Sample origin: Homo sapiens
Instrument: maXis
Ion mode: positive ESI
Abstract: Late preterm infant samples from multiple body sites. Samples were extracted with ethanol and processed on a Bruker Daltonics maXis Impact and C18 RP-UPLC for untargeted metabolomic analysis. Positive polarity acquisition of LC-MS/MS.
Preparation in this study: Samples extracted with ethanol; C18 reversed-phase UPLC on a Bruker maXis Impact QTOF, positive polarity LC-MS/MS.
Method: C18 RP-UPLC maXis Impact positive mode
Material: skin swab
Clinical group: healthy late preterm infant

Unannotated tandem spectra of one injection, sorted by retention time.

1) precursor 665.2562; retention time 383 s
229.0809  10
247.0855  9
337.1143  75
338.1164  20
351.1300  100
352.1304  31
353.2062  11
371.2185  19
389.2356  8
663.4451  9

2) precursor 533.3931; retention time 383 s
415.2944  8
530.3748  4
531.3770  42
533.3923  100

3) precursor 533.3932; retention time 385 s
149.0630  17
150.0677  5
193.0917  4
415.2955  6
457.3052  2
501.3589  2
531.3785  44
533.3930  100

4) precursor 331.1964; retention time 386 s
105.0355  21
119.0505  5
149.0628  100
150.0663  9
163.0770  4
215.0295  5
329.2103  2
331.1955  10

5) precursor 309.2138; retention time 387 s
123.0458  7
125.0976  6
151.1164  8
164.1105  11
165.0948  100
166.0974  15
179.1105  18
192.1418  13
193.1280  32
263.2075  6

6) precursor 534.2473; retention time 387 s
105.0370  9
113.0628  3
149.0626  100
150.0666  10
193.0901  11
347.1203  3
415.2928  6
515.3799  3
531.3775  27
532.3745  10

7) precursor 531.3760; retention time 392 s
149.0627  43
347.2291  7
413.2766  15
415.2894  36
473.3327  9
515.3768  7
528.3479  6
529.1918  6
529.3615  52
531.3759  100

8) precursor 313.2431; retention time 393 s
105.0351  37
125.0622  3
149.0626  100
150.0657  7
313.2406  24

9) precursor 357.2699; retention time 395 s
105.0353  54
163.0793  61
226.2213  3
355.2872  5
357.2702  100

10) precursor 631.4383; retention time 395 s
317.1877  17
333.2101  7
335.1978  100
336.2013  19
337.1128  12
337.2064  5
337.2403  8
353.2083  89
354.2130  19
365.1429  12

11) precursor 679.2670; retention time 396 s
335.1972  6
337.1127  100
338.1148  19
339.1181  3
353.2086  6
365.1448  70
366.1471  15
367.1527  2
659.3405  3
677.3484  3

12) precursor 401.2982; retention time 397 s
83.0527  2
149.0603  3
163.0787  4
215.0253  3
296.3025  38
297.3049  4
343.1364  2
399.1945  3
399.2851  5
401.2969  100

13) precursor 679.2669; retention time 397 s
335.1982  5
337.1125  100
338.1170  18
339.1187  2
353.2082  4
365.1444  74
366.1483  19
677.3546  2

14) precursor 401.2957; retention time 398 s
133.9766  5
163.0800  12
197.0152  5
296.3010  17
297.3095  5
399.1794  7
399.2777  8
399.3170  13
401.2966  100

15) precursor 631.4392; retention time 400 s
154.0898  9
317.1871  16
335.1969  100
336.2019  22
337.1128  29
353.2091  86
354.2133  16
355.2189  8
365.1464  9
454.3651  6

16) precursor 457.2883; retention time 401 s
145.1059  2
413.3217  2
454.2016  3
457.2890  100

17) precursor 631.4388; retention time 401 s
317.1862  15
335.1978  100
336.2005  20
337.1135  88
338.1152  15
351.1924  16
353.2086  88
354.2112  12
365.1428  11
369.2042  18

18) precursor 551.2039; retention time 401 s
105.0358  7
149.0627  100
150.0654  12
163.0805  2
193.0901  5
548.3773  6
549.3658  3
549.3922  4

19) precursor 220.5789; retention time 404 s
77.0393  12
95.0499  13
105.0369  84
149.9904  10
150.9882  20
160.9955  16
168.9981  8
179.0080  38
197.0173  66
215.0287  100

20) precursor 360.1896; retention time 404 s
105.0355  92
106.0392  6
163.0792  100
164.0830  9
179.0060  3
197.0168  5
215.0279  11

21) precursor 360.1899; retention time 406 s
105.0356  79
106.0380  6
163.0793  100
164.0837  11
197.0174  3
215.0282  6

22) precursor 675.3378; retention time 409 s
163.0803  3
337.1131  29
337.2126  6
351.1934  15
352.1967  4
365.1451  100
366.1484  11
369.2027  20
370.2048  4
675.3364  13

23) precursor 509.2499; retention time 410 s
105.0349  73
163.0790  87
301.1158  30
362.1378  100
363.1390  13
381.1107  16
399.1206  47
429.3303  27
503.1510  93
504.1601  26

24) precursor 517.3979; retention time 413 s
97.1046  1
121.0684  1
247.2135  1
369.2103  1
499.3949  1
514.3699  2
515.3776  29
517.3909  100

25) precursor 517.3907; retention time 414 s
89.0611  2
102.0744  1
121.0672  2
133.0895  2
247.2148  1
369.2035  1
495.2647  2
514.3738  2
515.3784  26
517.3877  100

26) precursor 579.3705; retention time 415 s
89.0624  54
133.0884  100
144.0814  53
177.1145  36
247.2135  54
495.2684  34
576.3016  47
577.3033  34
577.3523  37
577.3809  39

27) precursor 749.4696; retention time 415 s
89.0628  3
133.0888  8
166.0946  4
177.1164  6
247.2128  6
291.2370  4
451.2423  3
746.4564  4
746.9578  4
749.4669  100

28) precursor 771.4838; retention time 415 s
89.0610  4
133.0890  9
144.0797  4
166.0958  4
177.1163  5
247.2119  7
291.2384  4
768.4680  4
768.9792  5
771.4791  100

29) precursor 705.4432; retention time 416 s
133.0878  3
163.0794  3
337.2137  2
365.1448  100
366.1486  18
367.1508  2
705.4376  37

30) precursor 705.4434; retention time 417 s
89.0613  4
133.0889  6
247.2129  5
291.2397  3
337.2150  5
365.1455  100
366.1487  20
702.4310  4
702.9379  3
705.4391  92

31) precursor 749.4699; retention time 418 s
89.0610  3
133.0883  7
144.0789  3
166.0941  3
177.1172  4
247.2116  4
291.2420  4
746.4553  5
746.9695  5
749.4659  100

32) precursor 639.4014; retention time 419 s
89.0619  3
133.0884  5
144.0801  2
177.1165  2
247.2127  5
365.1470  2
636.3885  6
636.8915  3
637.3904  3
639.3984  100

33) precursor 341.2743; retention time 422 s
105.0056  2
105.0355  25
163.0778  35
164.0821  3
339.2180  3
341.2737  100

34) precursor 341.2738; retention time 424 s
105.0355  41
163.0792  39
164.0830  3
339.2170  3
341.2740  100

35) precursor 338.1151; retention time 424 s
95.0865  39
183.1423  24
189.0085  25
291.1336  24
336.2090  29
338.1139  100

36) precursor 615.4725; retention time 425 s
317.2153  3
319.2316  100
320.2348  19
321.2389  3

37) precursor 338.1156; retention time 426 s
107.0874  67
121.1018  42
153.1314  41
203.0624  36
335.1996  58
338.1158  100

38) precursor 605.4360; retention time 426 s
133.0896  1
309.2468  1
319.2301  2
365.1472  1
371.2195  1
602.2213  3
602.3589  1
603.2241  1
603.3795  2
605.4370  100

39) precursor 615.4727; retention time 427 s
133.0884  3
317.2169  4
319.2316  100
320.2352  19
321.2384  3

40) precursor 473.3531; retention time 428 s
89.0608  1
124.0844  1
133.0892  2
135.1191  1
147.1186  1
221.1439  1
251.0874  1
427.3334  1
471.3026  2
473.3552  100

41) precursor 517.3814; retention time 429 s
89.0604  1
102.0682  1
133.0888  3
144.0803  1
177.1170  1
375.2113  1
494.3187  1
514.3666  1
515.3808  13
517.3846  100

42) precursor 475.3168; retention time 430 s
89.0617  2
133.0889  3
472.3100  13
472.8107  10
473.3543  100
475.3167  65

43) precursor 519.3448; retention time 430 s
89.0614  2
133.0893  4
177.1166  2
516.3354  8
516.3865  3
516.8378  7
517.3868  88
519.3436  100

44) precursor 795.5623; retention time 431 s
133.0872  1
793.5491  4
795.5616  100

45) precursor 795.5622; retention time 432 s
793.5459  2
795.5615  100

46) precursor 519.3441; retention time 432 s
89.0610  2
133.0898  4
144.0771  2
516.3341  10
516.3853  2
516.8357  7
517.3857  76
519.3431  100

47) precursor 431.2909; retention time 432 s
89.0611  4
133.0880  2
177.1142  2
251.0834  3
325.3355  3
406.2632  2
428.2812  21
428.7823  22
429.3278  100
431.2902  34

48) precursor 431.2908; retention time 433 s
89.0619  3
233.0732  3
251.0871  3
277.1039  3
406.2637  4
406.7683  3
428.2800  30
428.7801  21
429.3289  100
431.2893  39

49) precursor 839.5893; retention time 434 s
133.0894  1
837.5720  1
839.5890  100

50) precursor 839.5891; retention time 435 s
177.1163  1
836.6419  1
837.5719  1
839.5887  100

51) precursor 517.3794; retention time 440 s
85.1025  1
89.0621  1
102.0703  1
133.0878  1
177.1151  1
515.3788  2
517.3821  100

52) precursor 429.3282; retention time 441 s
89.0608  1
133.0882  1
207.0575  1
233.0724  1
251.0862  1
277.1030  1
406.2681  2
429.3279  100

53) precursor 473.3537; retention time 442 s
89.0615  1
95.0869  1
133.0878  2
147.1210  1
177.1145  1
251.0930  1
277.1045  1
377.2214  1
471.3341  1
473.3548  100

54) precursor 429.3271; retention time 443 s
89.0610  2
133.0882  3
181.0427  1
207.0575  3
227.1059  1
233.0740  1
251.0858  2
277.1018  2
406.2653  5
429.3281  100

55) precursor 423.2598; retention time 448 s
89.0612  2
133.0882  2
134.9869  11
152.9978  46
162.9824  33
180.9936  100
181.9967  4
199.0042  14
237.0570  4

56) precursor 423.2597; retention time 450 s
89.0607  6
133.0886  7
134.9863  11
152.9979  46
162.9826  33
180.9935  100
181.9982  4
199.0039  15
237.0569  5
274.1834  2

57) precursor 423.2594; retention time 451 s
85.1023  3
89.0604  13
133.0877  10
134.9861  11
152.9979  41
162.9829  32
180.9934  100
181.9969  5
199.0047  15
237.0567  4

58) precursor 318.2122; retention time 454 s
149.0634  24
150.0661  15
183.0798  15
205.0948  15
207.0594  31
233.0730  27
251.0847  34
277.1006  22
296.1979  19
318.2123  100

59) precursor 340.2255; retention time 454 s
105.0334  35
163.0773  40
207.0589  27
233.0748  19
249.1227  18
251.0855  32
277.1046  23
298.2795  31
318.2101  22
340.2254  100

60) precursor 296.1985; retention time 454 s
161.0702  32
163.0320  21
181.0433  20
183.0821  39
205.0948  24
207.0574  46
233.0739  31
251.0853  65
277.1027  34
296.1992  100

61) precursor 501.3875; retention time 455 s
275.1170  1
319.1448  1
433.1956  1
443.3413  3
444.3574  1
451.2235  1
459.3114  1
498.3307  1
499.3784  6
501.3849  100

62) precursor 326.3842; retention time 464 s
184.2110  2
186.2251  18
187.2289  2
326.3842  100

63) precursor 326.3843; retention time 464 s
184.2097  2
186.2252  21
187.2278  3
326.3842  100

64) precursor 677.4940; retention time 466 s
337.1112  10
338.1077  1
365.1422  20
366.1472  3
631.4009  1
675.4800  1
677.4922  100

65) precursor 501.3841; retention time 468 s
415.1884  1
498.3661  1
499.3044  1
499.3824  20
501.3842  100

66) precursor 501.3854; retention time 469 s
498.3732  1
499.3837  20
501.3842  100

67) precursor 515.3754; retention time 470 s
397.2798  32
398.2805  14
399.2943  19
439.2917  13
455.3236  19
456.3245  11
457.3438  12
512.3519  10
513.2716  14
513.3641  100

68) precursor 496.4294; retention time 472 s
89.0602  26
133.0882  35
137.1348  16
177.1135  37
283.1801  36
493.3351  100
494.3383  61

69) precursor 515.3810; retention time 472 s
313.2191  8
373.2848  6
397.2728  48
398.2763  9
415.2866  7
439.2844  13
455.3221  10
457.3356  9
512.3464  7
513.3661  100

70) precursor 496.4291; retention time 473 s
89.0592  84
133.0883  100
283.1800  26
493.3340  71
494.3332  31

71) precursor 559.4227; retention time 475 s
556.4017  6
557.3669  6
557.4124  7
559.4248  100

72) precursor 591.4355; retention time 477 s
393.3568  2
411.3692  100
412.3729  33
413.3777  4
429.3807  4
589.4380  52
591.4434  5

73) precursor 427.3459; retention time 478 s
107.0883  7
109.1024  5
147.1143  3
177.1319  3
201.1659  4
273.2270  3
381.3240  23
383.3339  4
425.3681  4
427.3447  100

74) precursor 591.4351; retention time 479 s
411.3691  100
412.3724  31
413.3755  5
429.3819  3
589.4374  31

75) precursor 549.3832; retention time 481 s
337.1071  4
338.1111  1
545.4085  1
546.4147  18
547.3199  2
547.3739  4
547.4160  6
549.3848  100

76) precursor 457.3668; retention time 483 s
135.1196  6
173.1336  6
175.1523  6
215.1458  6
421.3537  44
422.3585  16
437.3488  18
439.3658  13
440.3669  9
455.3598  100

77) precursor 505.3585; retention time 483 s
135.1204  1
156.0835  1
502.3890  28
503.3897  11
505.3569  100

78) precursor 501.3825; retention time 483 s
498.3701  2
499.3841  46
501.3847  100

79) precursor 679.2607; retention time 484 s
243.1033  2
337.1088  51
338.1151  9
365.1426  100
366.1447  23
367.1482  3
677.4924  68

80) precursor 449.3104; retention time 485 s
95.0874  5
449.3098  100

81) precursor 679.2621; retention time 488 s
337.1101  56
338.1139  13
365.0743  3
365.1421  100
366.1469  23
367.1453  4
677.3703  3
677.4901  65

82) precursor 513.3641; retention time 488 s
371.2582  9
397.2778  100
398.2855  29
415.2937  10
455.3146  25
456.3210  12
493.3282  12
495.3540  10
511.3491  61
513.3624  71

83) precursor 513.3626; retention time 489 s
147.1203  11
249.1486  13
397.2745  100
398.2798  36
411.2922  16
439.2977  13
455.3221  23
493.3322  22
511.3506  74
513.3641  98

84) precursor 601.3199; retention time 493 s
179.0708  10
259.0394  14
315.1016  38
471.1850  9
499.2501  10
501.2647  6
527.2451  16
545.2558  15
599.4223  6
601.3197  100

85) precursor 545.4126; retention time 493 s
123.0440  4
337.1096  10
482.3475  3
543.3703  3
543.4054  6
545.4105  100

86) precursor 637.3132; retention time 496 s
337.0288  21
393.0910  32
394.0938  6
469.1225  5
525.1866  30
526.1921  11
581.2505  100
582.2528  33
583.2567  6
637.3139  45

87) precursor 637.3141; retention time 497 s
147.1190  8
337.0288  29
393.0919  40
394.0947  7
469.1253  6
525.1873  32
526.1905  8
581.2507  100
582.2537  32
637.3141  36

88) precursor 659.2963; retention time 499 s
136.0653  2
656.4362  2
656.4836  2
657.4655  15
659.2960  100

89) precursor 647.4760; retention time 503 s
337.1092  100
338.1139  7
645.4354  4
647.4777  41

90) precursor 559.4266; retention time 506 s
519.3179  2
557.4080  5
559.4261  100

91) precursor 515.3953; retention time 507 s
345.2473  2
371.2630  3
397.2882  2
455.3219  2
457.3321  2
477.3415  2
500.4393  2
512.3495  2
513.3582  16
515.3967  100

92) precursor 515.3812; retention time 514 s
193.1181  5
513.3638  19
515.3868  100

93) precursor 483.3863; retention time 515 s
481.3630  23
483.3862  100

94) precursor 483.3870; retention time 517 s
481.3655  23
483.3867  100

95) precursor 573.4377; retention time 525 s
261.1163  3
337.1113  6
365.1393  2
571.4011  2
571.4277  3
573.4383  100

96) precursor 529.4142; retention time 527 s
187.1475  2
529.4133  100

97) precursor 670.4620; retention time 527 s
325.2033  3
337.1115  5
667.4144  8
667.4763  5
667.5240  6
668.4159  6
668.5200  4
670.4626  100

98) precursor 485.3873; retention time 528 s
163.0740  3
483.3847  11
485.3871  100

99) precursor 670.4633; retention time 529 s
325.1979  3
667.4235  7
668.4218  6
670.4645  100

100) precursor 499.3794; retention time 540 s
193.1211  2
293.1754  2
459.3280  15
460.3339  3
497.3652  7
499.3796  100
